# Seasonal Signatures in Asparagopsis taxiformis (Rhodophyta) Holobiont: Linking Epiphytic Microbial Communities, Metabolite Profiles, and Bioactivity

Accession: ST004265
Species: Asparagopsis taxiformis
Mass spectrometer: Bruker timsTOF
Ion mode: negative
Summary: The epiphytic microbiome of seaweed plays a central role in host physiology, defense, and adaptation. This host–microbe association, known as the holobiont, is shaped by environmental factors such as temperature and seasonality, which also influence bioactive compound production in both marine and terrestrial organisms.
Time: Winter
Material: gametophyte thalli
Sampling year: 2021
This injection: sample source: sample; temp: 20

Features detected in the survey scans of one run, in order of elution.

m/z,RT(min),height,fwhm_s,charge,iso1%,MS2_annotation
583.3167,7.58,7.5e3,5,1,33,
719.3686,7.62,5.8e3,8,1,39,
297.2438,7.64,2.0e4,9,1,21,
313.2389,7.64,1.2e4,6,1,20,
381.2317,7.66,6.4e3,4,-,-,
243.1967,7.66,4.6e3,52,-,-,
473.2828,7.68,1.7e4,6,1,33,
409.2270,7.74,1.0e4,5,-,-,
299.2019,7.76,6.2e4,7,1,21,
321.2109,7.76,2.7e4,6,1,18,
623.4170,7.76,2.0e4,7,1,41,
645.3982,7.76,3.4e3,6,-,-,
179.0562,7.76,3.3e3,6,-,-,
368.3173,7.78,3.1e3,5,-,-,
263.1654,7.82,3.6e3,5,-,-,
233.1550,7.86,1.5e4,6,1,17,
239.2019,7.86,9.5e3,8,-,-,
255.2331,7.90,6.1e4,12,1,18,
347.2263,7.90,5.0e3,8,-,-,
419.2803,7.94,9.5e3,10,1,31,
301.2173,7.97,5.3e3,7,-,-,
227.2016,7.99,2.1e5,7,1,15,
277.2173,8.07,8.8e3,10,1,23,
365.2366,8.07,5.6e3,5,-,-,
250.1445,8.10,3.4e3,5,-,-,
491.3223,8.12,1.2e4,6,1,31,
551.3433,8.12,8.9e3,6,1,28,
527.2987,8.12,5.0e3,6,-,-,
513.3035,8.12,3.1e3,5,-,-,
327.2904,8.14,4.1e3,7,-,-,
871.4873,8.17,3.0e3,37,-,-,
333.2434,8.19,4.8e3,15,-,-,
666.0582,8.24,4.9e3,7,-,-,
437.2579,8.24,4.8e3,7,-,-,
205.1597,8.27,2.0e5,7,1,16,
349.2419,8.29,2.2e4,6,-,-,
253.2176,8.32,1.7e5,9,1,18,
281.2489,8.32,1.7e4,15,1,22,
291.1970,8.37,2.4e4,6,1,17,
429.2472,8.39,5.3e3,64,1,30,
241.2175,8.47,1.6e5,8,1,17,
343.2678,8.47,3.2e3,88,-,-,
279.2333,8.54,1.4e5,7,1,21,
353.3064,8.54,3.4e4,8,1,27,
433.3322,8.59,4.9e3,8,-,-,
301.2176,8.63,3.0e4,17,1,21,
439.3070,8.67,9.4e3,11,1,32,
779.4618,8.67,8.5e3,7,1,38,
525.3436,8.70,3.2e3,28,-,-,
484.3060,8.72,6.9e3,6,-,-,
361.2752,8.72,5.4e3,20,1,37,
307.1958,8.74,6.3e3,35,-,-,
334.3119,8.74,4.4e3,6,-,-,
267.2332,8.77,3.8e4,10,1,18,
351.2907,8.77,1.8e4,9,1,29,
352.3223,8.77,1.6e4,10,1,25,
412.3435,8.77,1.1e4,6,-,-,
669.4584,8.77,6.2e3,5,-,-,
341.2698,8.80,3.9e3,6,-,-,
271.2283,8.85,7.8e3,65,1,21,
534.3027,8.85,6.7e3,7,-,-,
350.3069,8.85,4.8e3,17,-,-,
428.3383,8.85,4.2e3,9,-,-,
447.3479,8.87,8.4e3,7,1,31,
467.2313,8.87,5.1e3,81,1,43,
672.2936,8.87,4.7e3,25,1,31,
465.2244,8.89,3.5e3,62,-,-,
680.3182,8.92,4.3e3,44,-,-,
255.2333,8.95,2.1e6,9,1,17,
585.5287,8.95,2.4e4,9,1,42,
561.4384,8.95,5.1e3,7,-,-,
323.2210,8.95,4.7e3,9,-,-,
295.2263,8.95,4.4e3,5,-,-,
729.6256,8.95,2.9e3,7,-,-,
855.4933,8.98,1.3e4,16,1,46,
785.4517,9.01,5.6e4,7,1,44,
355.3223,9.01,2.8e4,9,1,25,
549.3830,9.01,5.8e3,12,-,-,
943.3737,9.01,4.7e3,11,1,48,
781.4686,9.04,3.2e3,39,-,-,
807.4936,9.07,1.2e4,9,1,41,
761.4515,9.07,7.3e3,7,1,36,
819.4126,9.07,5.6e3,7,-,-,
303.2334,9.10,6.6e4,9,1,20,
443.2423,9.10,6.6e4,67,-,-,
445.2397,9.10,3.1e4,67,1,29,
811.4668,9.10,6.8e3,9,1,49,
651.4476,9.13,1.8e4,13,1,38,
637.4322,9.13,5.8e3,13,1,43,
627.4027,9.13,3.7e3,11,-,-,
281.2490,9.16,9.9e5,9,1,20,
655.4219,9.16,1.0e5,7,1,39,
691.3984,9.16,4.5e4,6,1,43,C39H60ClO8-
611.5443,9.16,1.5e4,9,1,44,
236.9165,9.16,9.4e3,53,-,-,
444.2446,9.19,2.0e4,69,-,-,
295.2648,9.19,1.3e4,11,1,18,
563.3989,9.19,8.6e3,11,1,35,
447.2376,9.19,4.1e3,67,-,-,
461.3638,9.22,2.5e4,9,1,29,
